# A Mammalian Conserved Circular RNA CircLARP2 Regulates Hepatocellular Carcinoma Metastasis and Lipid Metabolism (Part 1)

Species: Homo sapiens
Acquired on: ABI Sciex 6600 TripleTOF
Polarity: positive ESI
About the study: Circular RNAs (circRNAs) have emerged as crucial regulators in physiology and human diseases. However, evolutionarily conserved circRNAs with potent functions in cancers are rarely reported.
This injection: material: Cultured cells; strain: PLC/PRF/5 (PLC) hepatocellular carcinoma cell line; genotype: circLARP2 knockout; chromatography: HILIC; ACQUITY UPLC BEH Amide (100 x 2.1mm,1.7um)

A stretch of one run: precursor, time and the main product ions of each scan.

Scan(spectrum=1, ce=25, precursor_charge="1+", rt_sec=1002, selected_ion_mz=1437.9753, mz=[95.0858,256.9581,274.9686,561.4867,563.5026,575.5024,589.5179,601.5179,603.5336,835.4484,849.4636,863.4788,877.4962,1437.9723], int=[65,111,999,111,54,416,429,57,110,72,239,229,60,105])

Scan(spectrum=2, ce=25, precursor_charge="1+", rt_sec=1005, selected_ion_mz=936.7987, mz=[81.0702,88.1127,93.0704,95.0857,109.1012,121.1010,123.1166,135.1165,184.0725,325.7135,517.3862,562.4913,918.8385], int=[963,535,656,999,756,886,519,648,869,563,550,827,602])

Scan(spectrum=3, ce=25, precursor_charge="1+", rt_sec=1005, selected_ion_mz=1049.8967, mz=[86.0968,124.9997,184.0729], int=[42,23,999])

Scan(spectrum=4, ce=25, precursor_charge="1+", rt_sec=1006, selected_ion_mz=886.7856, mz=[86.0966,184.0730], int=[36,999])

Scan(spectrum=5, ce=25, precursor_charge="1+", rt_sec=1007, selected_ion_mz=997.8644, mz=[86.0968,184.0729], int=[38,999])

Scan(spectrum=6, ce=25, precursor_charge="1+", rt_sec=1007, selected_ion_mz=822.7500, mz=[95.0858,97.1014,109.1017,184.0730,185.0765,292.2988,521.4534,522.4542,523.4686,549.4861,550.4897,551.4945,566.5488,577.5170], int=[64,42,40,999,44,62,42,67,117,165,49,98,43,108])

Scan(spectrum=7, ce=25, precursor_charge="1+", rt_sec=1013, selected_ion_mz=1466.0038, mz=[95.0858,256.9581,265.2519,274.9685,575.5026,589.5178,591.5336,601.5182,603.5335,617.5486,863.4787,877.4946,891.5099,1466.0022], int=[67,109,59,999,93,450,57,49,458,83,255,256,49,86])

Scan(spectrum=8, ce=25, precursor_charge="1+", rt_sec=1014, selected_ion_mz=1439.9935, mz=[256.9580,274.9685,563.5018,575.5021,577.5174,589.5175,591.5331,603.5330,849.4628,851.4775,863.4794,865.4939,877.4951,1439.9880], int=[101,999,128,194,281,270,189,135,111,160,162,111,79,115])

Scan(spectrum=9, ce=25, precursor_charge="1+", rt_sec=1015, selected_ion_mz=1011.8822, mz=[86.0968,124.9998,184.0730], int=[39,21,999])

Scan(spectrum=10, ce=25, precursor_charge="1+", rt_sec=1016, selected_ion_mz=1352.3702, mz=[149.0447,167.0552,221.0840,225.0424,239.0945,285.0090,299.0611,300.0619,355.0693,356.0700,357.0677,359.0277,360.0282,429.0878], int=[291,352,340,533,999,209,981,282,996,388,244,630,214,392])

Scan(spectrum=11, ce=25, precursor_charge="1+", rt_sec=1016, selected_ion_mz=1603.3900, mz=[521.4555,543.4357,544.4427,549.4839,569.4543,571.4672,572.4733,597.4843,799.6769,800.6794,825.6924,826.6951,851.7089,852.7101], int=[43,59,32,43,32,83,34,35,633,616,928,999,108,128])

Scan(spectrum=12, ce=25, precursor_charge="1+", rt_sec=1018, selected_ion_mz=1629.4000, mz=[543.4409,549.4871,569.4514,570.4533,571.4670,572.4747,597.4852,598.4833,799.6777,800.6806,825.6926,826.6954,851.7086,852.7115], int=[52,36,48,28,53,31,62,31,216,177,962,999,450,467])

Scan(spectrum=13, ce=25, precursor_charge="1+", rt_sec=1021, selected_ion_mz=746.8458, mz=[86.0968,184.0729,185.0767,605.5496,746.8455], int=[15,576,17,18,999])

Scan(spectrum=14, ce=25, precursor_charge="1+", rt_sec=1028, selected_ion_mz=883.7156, mz=[81.0704,83.0861,95.0857,97.1012,109.1012,121.1014,135.1164,279.2673,351.2293,555.4699,601.5133,629.4849,865.7431,883.7127], int=[12,8,14,9,9,8,5,14,15,8,14,17,6,999])

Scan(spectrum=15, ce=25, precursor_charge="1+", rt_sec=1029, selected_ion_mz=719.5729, mz=[184.0729,185.0766,351.2287,369.3523,578.5225,719.5714], int=[197,30,462,18,19,999])

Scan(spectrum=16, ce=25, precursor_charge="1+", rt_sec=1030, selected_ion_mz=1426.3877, mz=[91.0577,167.0551,221.0840,225.0424,239.0944,240.0953,274.9686,299.0611,300.0617,355.0692,356.0699,359.0276,360.0280,429.0877], int=[206,407,249,466,999,191,314,974,246,801,280,589,188,312])

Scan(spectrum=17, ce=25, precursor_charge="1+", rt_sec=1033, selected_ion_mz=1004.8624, mz=[81.0703,83.0859,93.0702,95.0857,97.1019,109.1011,121.1015,135.1164,184.0741,213.9873,214.0092,602.5287,704.5675,880.8260], int=[919,458,534,999,425,652,407,426,409,558,582,548,450,523])

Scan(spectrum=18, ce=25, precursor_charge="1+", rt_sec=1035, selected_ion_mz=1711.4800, mz=[549.4871,571.4680,572.4712,575.5026,576.5056,597.4838,598.4873,603.5330,625.5151,626.5182,853.7231,854.7262,879.7388,880.7421], int=[45,59,30,80,39,141,77,44,65,39,709,699,938,999])

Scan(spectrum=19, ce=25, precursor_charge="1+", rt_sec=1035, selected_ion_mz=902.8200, mz=[92.9393,95.0855,184.9070,521.9333,577.5094,601.5144,602.5265,603.5244,604.5318,605.5376], int=[149,183,124,139,153,240,729,999,249,465])

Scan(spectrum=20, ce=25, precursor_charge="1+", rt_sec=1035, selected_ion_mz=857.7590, mz=[81.0702,83.0859,95.0857,97.1014,109.1013,121.1011,123.1167,135.1166,265.2519,339.2887,501.4657,575.5020,603.5331,857.7517], int=[228,195,269,187,181,180,104,186,195,187,127,999,538,958])

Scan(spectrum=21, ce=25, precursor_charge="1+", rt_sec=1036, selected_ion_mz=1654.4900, mz=[95.0858,109.1013,265.2521,523.4711,524.4747,549.4867,550.4897,551.5020,575.5024,576.5052,577.5175,578.5212,603.5338,604.5366], int=[80,59,69,295,132,999,515,110,358,187,487,248,204,115])

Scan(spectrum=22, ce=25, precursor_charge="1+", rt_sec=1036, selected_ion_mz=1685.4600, mz=[549.4874,571.4686,572.4720,575.5012,597.4846,598.4885,599.5003,625.5145,827.7078,828.7109,853.7233,854.7267,879.7395,880.7426], int=[49,82,45,37,73,39,39,36,190,178,995,999,375,408])

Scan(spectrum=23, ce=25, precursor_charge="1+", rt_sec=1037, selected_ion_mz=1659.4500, mz=[549.4879,550.4895,571.4684,572.4711,577.5165,597.4833,599.4993,801.6934,827.7081,828.7113,853.7234,854.7268,879.7396,880.7424], int=[62,34,108,59,39,45,55,32,634,628,924,999,109,123])

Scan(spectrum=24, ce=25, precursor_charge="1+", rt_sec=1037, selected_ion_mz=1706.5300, mz=[81.0703,95.0858,97.1014,237.2206,265.2522,549.4868,550.4902,575.5023,576.5056,577.5177,578.5219,601.5181,603.5336,604.5370], int=[56,79,55,47,79,466,219,999,495,236,130,70,480,265])

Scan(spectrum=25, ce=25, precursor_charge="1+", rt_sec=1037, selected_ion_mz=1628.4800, mz=[81.0703,95.0857,239.2362,523.4711,524.4749,549.4866,550.4901,551.5018,552.5054,575.5016,576.5058,577.5178,578.5219,603.5333], int=[62,82,63,615,306,999,535,305,160,159,98,531,280,64])

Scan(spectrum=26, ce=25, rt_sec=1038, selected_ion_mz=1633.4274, mz=[523.4717,545.4519,549.4865,550.4891,571.4688,572.4719,577.5159,599.5014,801.6930,802.6948,827.7077,828.7110,853.7234,854.7266], int=[37,52,59,35,96,52,29,49,181,169,999,975,445,491])

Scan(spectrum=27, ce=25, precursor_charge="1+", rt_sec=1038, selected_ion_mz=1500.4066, mz=[149.0446,167.0551,221.0840,225.0424,239.0944,240.0952,285.0088,299.0610,300.0618,355.0692,356.0698,359.0277,360.0283,429.0879], int=[186,387,265,503,999,198,173,973,260,783,288,552,182,330])

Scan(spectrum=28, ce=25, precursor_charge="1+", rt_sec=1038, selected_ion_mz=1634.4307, mz=[545.4526,549.4844,571.4676,572.4749,573.4769,801.6895,802.6955,803.6992,827.7084,828.7114,829.7145,853.7251,854.7271,855.7311], int=[37,39,81,73,42,91,146,76,506,999,519,207,493,274])

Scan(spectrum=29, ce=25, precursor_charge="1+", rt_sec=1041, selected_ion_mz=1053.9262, mz=[86.0967,124.9997,184.0728], int=[41,23,999])

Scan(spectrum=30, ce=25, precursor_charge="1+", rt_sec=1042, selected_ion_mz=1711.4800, mz=[571.4675,575.5039,597.4843,598.4858,599.4990,623.5024,827.7067,828.7092,853.7234,854.7265,879.7391,880.7422,905.7545,906.7589], int=[45,46,106,53,57,56,59,42,612,634,980,999,197,229])

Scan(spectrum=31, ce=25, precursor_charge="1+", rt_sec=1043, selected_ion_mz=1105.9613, mz=[86.0968,124.9998,184.0728], int=[41,22,999])

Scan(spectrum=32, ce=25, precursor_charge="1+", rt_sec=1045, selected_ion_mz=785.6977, mz=[85.1015,184.0730,421.2009,477.2665,509.4926,535.5065,557.4898,785.6971], int=[12,59,11,7,8,6,6,999])

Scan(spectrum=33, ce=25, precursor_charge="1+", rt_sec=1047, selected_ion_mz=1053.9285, mz=[86.0968,124.9998,184.0729], int=[39,22,999])

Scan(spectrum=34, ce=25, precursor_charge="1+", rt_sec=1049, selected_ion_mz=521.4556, mz=[81.0703,83.0859,85.1015,95.0858,97.1014,109.1012,111.1168,121.1011,123.1169,135.1166,211.2051,265.2733,503.5012,521.4507], int=[169,166,119,235,140,142,76,114,104,108,80,63,161,999])

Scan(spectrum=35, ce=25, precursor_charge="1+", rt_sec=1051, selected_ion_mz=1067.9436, mz=[86.0968,184.0729], int=[42,999])

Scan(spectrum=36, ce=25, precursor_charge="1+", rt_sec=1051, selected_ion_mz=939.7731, mz=[80.9482,81.0704,83.0859,95.0859,97.1014,109.1011,111.1169,351.2287,589.5541,594.5516,611.5317,657.5186,881.7526,939.7740], int=[12,9,14,10,15,6,7,9,8,9,10,20,21,999])

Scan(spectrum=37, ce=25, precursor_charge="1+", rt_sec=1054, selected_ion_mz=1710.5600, mz=[81.0703,83.0859,95.0858,109.1012,239.2363,265.2519,549.4861,551.5021,552.5052,577.5173,578.5211,603.5332,604.5366,605.5491], int=[43,43,63,39,47,63,39,252,124,999,538,360,212,33])

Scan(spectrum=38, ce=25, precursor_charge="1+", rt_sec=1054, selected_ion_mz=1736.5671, mz=[81.0691,83.0847,95.0845,97.1000,109.1012,239.2365,265.2519,549.4871,551.5021,552.5056,577.5173,578.5211,603.5330,604.5366], int=[41,39,66,37,45,31,100,32,80,37,999,494,758,433])

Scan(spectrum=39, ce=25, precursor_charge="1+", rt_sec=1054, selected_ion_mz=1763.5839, mz=[81.0702,83.0859,95.0858,97.1014,109.1013,121.1012,265.2520,266.2553,577.5175,578.5213,579.5243,603.5331,604.5365,605.5402], int=[42,44,66,37,43,36,103,40,453,414,108,977,999,305])

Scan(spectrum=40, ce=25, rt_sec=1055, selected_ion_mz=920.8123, mz=[81.0703,88.1124,95.0857,649.5172,663.5331], int=[22,999,27,125,63])

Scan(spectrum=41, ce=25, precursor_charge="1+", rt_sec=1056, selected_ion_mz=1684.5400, mz=[81.0703,83.0859,95.0858,109.1013,239.2367,265.2524,549.4871,551.5021,552.5057,577.5176,578.5214,603.5331,604.5376,605.5492], int=[38,43,61,43,66,51,64,589,295,999,533,148,81,38])

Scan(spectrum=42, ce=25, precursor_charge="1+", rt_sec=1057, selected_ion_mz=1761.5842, mz=[81.0703,83.0859,95.0858,97.1013,109.1012,121.1011,265.2518,339.2887,575.5024,577.5174,603.5328,605.5499,629.5487,631.5640], int=[26,25,39,24,26,24,73,23,50,469,999,34,47,32])

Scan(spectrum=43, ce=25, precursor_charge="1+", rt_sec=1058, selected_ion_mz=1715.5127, mz=[573.4825,577.5178,578.5198,599.4999,600.5020,625.5157,626.5153,829.7235,855.7389,856.7421,881.7548,882.7574,907.7701,908.7736], int=[38,87,43,143,69,62,36,40,647,641,953,999,132,133])

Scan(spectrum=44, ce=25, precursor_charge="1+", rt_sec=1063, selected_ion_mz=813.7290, mz=[85.1015,184.0731,509.4919,535.5076,537.5220,557.4879,813.7280], int=[10,23,7,7,7,5,999])

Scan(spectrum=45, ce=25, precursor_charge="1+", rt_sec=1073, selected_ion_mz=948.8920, mz=[81.0704,83.0859,85.1018,88.1124,95.0858,97.1015,109.1015,111.1172,121.1014,135.1167,341.2859,649.5199,663.5338,677.5527], int=[34,34,28,999,40,34,25,22,22,21,21,23,41,24])

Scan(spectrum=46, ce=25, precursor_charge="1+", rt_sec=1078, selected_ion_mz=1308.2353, mz=[81.0701,83.0857,95.0854,111.1167,121.1008,135.1164,147.1164,149.1323,161.1320,175.1474,243.2104,369.3510,370.3543,383.3663], int=[29,28,37,29,34,48,79,29,80,41,46,999,479,39])

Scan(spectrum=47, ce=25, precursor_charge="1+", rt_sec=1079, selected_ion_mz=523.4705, mz=[81.0703,83.0859,85.1015,95.0858,97.1015,99.1169,109.1013,111.1169,123.1168,137.1322,184.0729,211.2052,239.2363,523.4693], int=[121,87,198,227,78,23,156,56,85,40,37,121,83,999])

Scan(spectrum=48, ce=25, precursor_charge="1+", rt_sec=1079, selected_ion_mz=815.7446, mz=[85.1015,184.0730,537.5226,559.5061,815.7437], int=[11,44,22,13,999])

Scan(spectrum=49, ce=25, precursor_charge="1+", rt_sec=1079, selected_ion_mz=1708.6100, mz=[81.0703,83.0859,85.1015,95.0858,97.1015,111.1169,563.5388,564.5422,577.5176,578.5203,589.5542,590.5577,591.5712,603.5342], int=[76,188,186,85,229,139,999,508,210,96,852,479,79,117])

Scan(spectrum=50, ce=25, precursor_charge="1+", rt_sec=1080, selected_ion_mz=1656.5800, mz=[83.0859,85.1015,97.1015,99.1170,111.1170,537.5229,538.5265,551.5042,563.5386,564.5421,577.5176,578.5219,589.5541,590.5579], int=[59,221,66,54,42,501,245,55,999,507,195,118,98,52])

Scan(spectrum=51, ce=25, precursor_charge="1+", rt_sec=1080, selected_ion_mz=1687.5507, mz=[563.5383,841.7595,842.7631,867.7749,868.7785,893.7934,894.7980], int=[22,662,659,984,999,54,65])

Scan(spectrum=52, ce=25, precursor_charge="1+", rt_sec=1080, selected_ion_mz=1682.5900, mz=[83.0859,85.1015,97.1014,111.1170,537.5230,538.5268,563.5388,564.5424,577.5178,578.5220,589.5545,590.5577,591.5690,603.5341], int=[105,229,130,72,250,120,999,510,196,88,377,236,67,70])

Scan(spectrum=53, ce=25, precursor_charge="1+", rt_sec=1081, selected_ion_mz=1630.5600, mz=[83.0858,85.1015,95.0858,99.1170,113.1327,537.5229,538.5261,551.5023,552.5044,563.5386,564.5420,565.5530,577.5173,578.5223], int=[33,272,38,69,35,999,487,139,63,679,373,67,150,77])

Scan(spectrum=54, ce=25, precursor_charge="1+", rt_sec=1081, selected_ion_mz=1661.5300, mz=[815.7445,816.7478,841.7596,842.7630,867.7753,868.7787], int=[107,104,980,999,258,289])

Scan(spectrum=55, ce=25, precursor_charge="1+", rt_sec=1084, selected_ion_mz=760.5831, mz=[86.0968,184.0728,760.5825], int=[31,999,58])

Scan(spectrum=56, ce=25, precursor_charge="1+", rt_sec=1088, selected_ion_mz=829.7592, mz=[85.1014,184.0729,551.5399,573.5247,829.7592], int=[11,18,13,9,999])

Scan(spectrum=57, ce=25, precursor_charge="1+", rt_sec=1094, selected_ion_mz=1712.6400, mz=[85.1015,99.1171,537.5235,538.5270,563.5395,564.5411,565.5543,566.5577,577.5181,578.5213,591.5699,592.5732,605.5486,617.5854], int=[287,59,150,69,102,52,550,275,193,109,999,537,65,57])

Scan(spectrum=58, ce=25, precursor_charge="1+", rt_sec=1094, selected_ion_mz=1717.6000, mz=[843.7751,844.7785,869.7910,870.7940,895.8072,896.8104], int=[75,69,995,999,182,206])

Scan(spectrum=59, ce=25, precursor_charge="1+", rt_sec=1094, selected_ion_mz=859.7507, mz=[81.0700,83.0859,85.1013,95.0858,97.1012,109.1008,111.1165,184.0729,367.1858,577.5217,603.5330,859.7547], int=[25,43,41,68,51,35,30,99,26,76,82,999])

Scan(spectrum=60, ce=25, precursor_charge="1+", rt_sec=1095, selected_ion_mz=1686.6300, mz=[85.1015,99.1170,113.1324,537.5231,538.5255,551.5023,563.5378,565.5543,566.5574,577.5175,578.5203,579.5296,591.5697,592.5737], int=[283,58,42,173,73,86,49,999,509,145,63,50,644,378])

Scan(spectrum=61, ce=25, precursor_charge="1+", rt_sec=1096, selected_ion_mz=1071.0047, mz=[102.1279], int=[999])

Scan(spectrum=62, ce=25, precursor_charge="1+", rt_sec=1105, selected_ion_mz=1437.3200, mz=[361.3069,362.3101,369.3503,729.6506,730.6537,755.6667,756.6689], int=[277,83,25,999,992,58,65])

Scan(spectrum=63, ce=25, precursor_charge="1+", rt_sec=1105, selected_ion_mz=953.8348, mz=[95.0858,305.2445,585.4843,599.5024,649.6099,671.5733,675.6252,697.6085,953.8367], int=[8,15,8,6,8,142,9,16,999])

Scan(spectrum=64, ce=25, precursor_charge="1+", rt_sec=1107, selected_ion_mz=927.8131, mz=[81.0691,83.0846,85.1003,95.0845,97.1001,109.1012,161.1331,305.2445,591.5688,645.5554,657.5826,671.5710,685.6058,927.8142], int=[6,6,21,10,6,6,5,24,12,141,5,58,5,999])

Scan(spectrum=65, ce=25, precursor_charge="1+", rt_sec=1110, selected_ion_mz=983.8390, mz=[81.0705,83.0857,85.1016,95.0858,109.1017,123.1173,184.0734,301.8071,303.2697,316.8779,684.5986,701.6152,726.6453,983.8423], int=[12,12,10,22,8,10,12,13,8,8,13,11,10,999])

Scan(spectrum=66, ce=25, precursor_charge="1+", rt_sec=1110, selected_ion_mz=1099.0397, mz=[102.1279,968.8667], int=[999,101])

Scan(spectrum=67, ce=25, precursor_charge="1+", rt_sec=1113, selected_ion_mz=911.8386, mz=[85.1015,911.8362], int=[12,999])

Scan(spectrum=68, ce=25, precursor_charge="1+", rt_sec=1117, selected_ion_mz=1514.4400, mz=[95.0858,109.1013,135.1166,147.1165,149.1322,161.1322,175.1478,189.1635,215.1793,233.2260,243.2101,257.2255,369.3508,370.3541], int=[36,34,68,83,38,98,46,29,27,31,44,29,999,362])

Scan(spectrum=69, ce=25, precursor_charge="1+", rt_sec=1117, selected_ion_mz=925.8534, mz=[85.1015,925.8527], int=[11,999])

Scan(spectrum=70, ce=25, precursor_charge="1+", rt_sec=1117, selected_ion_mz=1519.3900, mz=[369.3516,370.3539,389.3376,390.3436,415.3539,416.3572,757.6818,758.6848,783.6969,784.7006], int=[27,23,90,28,230,89,340,348,975,999])

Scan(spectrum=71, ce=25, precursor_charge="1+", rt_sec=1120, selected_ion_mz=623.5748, mz=[81.0703,95.0858,109.1013,135.1167,147.1166,149.1322,161.1322,175.1478,201.1633,203.1792,215.1792,257.2228,367.3351,623.5714], int=[135,190,154,188,136,167,235,162,157,133,131,138,276,999])

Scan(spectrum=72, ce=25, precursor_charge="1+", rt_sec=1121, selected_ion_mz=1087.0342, mz=[88.1124,832.7007], int=[999,20])

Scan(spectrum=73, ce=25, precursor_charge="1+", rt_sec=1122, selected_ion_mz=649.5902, mz=[81.0703,85.1015,95.0858,109.1013,121.1011,135.1166,147.1167,149.1323,161.1322,175.1478,201.1633,257.2256,367.3354,649.5881], int=[111,108,177,133,90,138,102,117,146,125,95,92,131,999])

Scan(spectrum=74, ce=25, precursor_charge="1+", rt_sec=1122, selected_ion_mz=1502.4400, mz=[95.0858,135.1167,147.1165,149.1320,161.1322,175.1479,189.1641,287.2723,301.2886,369.3509,370.3542,381.3501,383.3664,384.3701], int=[58,93,100,64,103,73,63,65,143,999,360,77,431,151])

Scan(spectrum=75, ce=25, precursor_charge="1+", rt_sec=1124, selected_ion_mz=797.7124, mz=[95.0859,184.0733,415.3542,417.3689,429.3689,523.4715,524.4708,552.5068,797.7133], int=[6,12,6,33,22,5,11,6,999])

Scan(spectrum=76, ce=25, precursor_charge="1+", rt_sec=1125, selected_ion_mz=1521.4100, mz=[403.3537,404.3570,771.6971,772.7004,797.7155,798.7164], int=[164,53,984,999,53,58])

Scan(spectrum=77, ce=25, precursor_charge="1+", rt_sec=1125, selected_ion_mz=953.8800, mz=[85.1016,675.6624,953.8832], int=[8,5,999])

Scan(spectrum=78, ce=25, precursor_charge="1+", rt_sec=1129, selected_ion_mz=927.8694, mz=[85.1015,537.5229,559.5055,649.6492,927.8685], int=[10,10,6,6,999])

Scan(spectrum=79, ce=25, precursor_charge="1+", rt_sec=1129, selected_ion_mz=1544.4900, mz=[95.0858,109.1014,135.1167,147.1165,149.1322,161.1322,175.1478,189.1635,203.1791,215.1790,243.2103,287.2721,369.3507,370.3541], int=[33,36,70,84,48,100,48,33,36,35,50,35,999,350])

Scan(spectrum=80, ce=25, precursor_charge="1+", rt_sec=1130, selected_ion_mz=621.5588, mz=[81.0703,85.1016,95.0858,109.1012,135.1165,147.1164,149.1321,161.1321,175.1477,201.1635,215.1786,257.2252,367.3350,621.5500], int=[120,254,170,140,146,96,126,146,112,86,86,92,150,999])

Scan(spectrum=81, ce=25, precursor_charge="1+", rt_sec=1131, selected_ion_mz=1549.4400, mz=[369.3505,417.3693,418.3728,785.7124,786.7156], int=[23,245,82,992,999])

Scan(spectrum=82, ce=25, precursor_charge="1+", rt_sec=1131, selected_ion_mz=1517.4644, mz=[109.1013,135.1166,147.1165,149.1320,161.1322,175.1478,189.1635,203.1791,215.1790,233.2259,243.2103,287.2719,369.3506,370.3542], int=[29,60,81,36,76,41,31,31,28,30,48,29,999,29])

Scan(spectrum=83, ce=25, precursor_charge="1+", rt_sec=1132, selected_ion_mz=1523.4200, mz=[369.3504,391.3535,417.3694,418.3724,759.6965,760.6998,785.7125,786.7157], int=[28,31,243,82,119,117,952,999])

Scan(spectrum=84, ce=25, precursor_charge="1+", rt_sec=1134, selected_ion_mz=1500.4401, mz=[81.0702,109.1011,135.1165,147.1164,149.1318,161.1323,175.1477,189.1635,215.1785,243.2096,369.3506,760.7010,761.7032,762.7052], int=[73,65,115,134,61,149,75,57,53,69,999,134,193,138])

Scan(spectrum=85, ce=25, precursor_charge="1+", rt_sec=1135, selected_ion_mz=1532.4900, mz=[95.0858,135.1167,147.1164,161.1321,175.1478,189.1630,287.2728,301.2881,302.2914,313.2886,369.3506,370.3541,383.3661,384.3697], int=[71,69,82,96,89,87,99,326,87,114,683,240,999,352])

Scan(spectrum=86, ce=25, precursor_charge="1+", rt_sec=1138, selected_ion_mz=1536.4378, mz=[391.3555,417.3705,431.3851,759.6968,773.7223,785.7125,799.7285,800.7283], int=[37,30,37,187,29,114,999,26])

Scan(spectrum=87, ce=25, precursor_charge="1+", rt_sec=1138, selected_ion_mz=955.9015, mz=[85.1015,537.5225,565.5559,955.8992], int=[10,7,5,999])

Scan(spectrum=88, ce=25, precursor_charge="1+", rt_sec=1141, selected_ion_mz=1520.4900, mz=[135.1171,147.1168,149.1321,161.1324,175.1476,217.1944,243.2106,287.2741,301.2889,369.3508,370.3544,383.3650,384.3687,1011.9052], int=[73,75,53,112,57,39,53,44,51,999,322,160,40,44])

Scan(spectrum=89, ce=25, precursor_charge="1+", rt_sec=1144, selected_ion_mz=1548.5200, mz=[95.0858,109.1009,135.1165,147.1165,149.1324,161.1321,175.1478,189.1638,203.1783,233.2259,243.2102,287.2716,369.3506,370.3541], int=[39,34,79,97,45,99,56,42,45,34,57,33,999,338])

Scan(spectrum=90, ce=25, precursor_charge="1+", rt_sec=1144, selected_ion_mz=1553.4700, mz=[369.3488,419.3849,420.3882,787.7282,788.7318], int=[29,237,84,999,971])

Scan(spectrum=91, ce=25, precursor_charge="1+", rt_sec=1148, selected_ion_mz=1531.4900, mz=[81.0703,123.1168,135.1167,147.1171,149.1326,161.1321,175.1482,189.1635,215.1790,233.2271,243.2109,287.2727,369.3507,370.3543], int=[75,47,111,124,65,143,77,67,48,51,56,44,999,282])
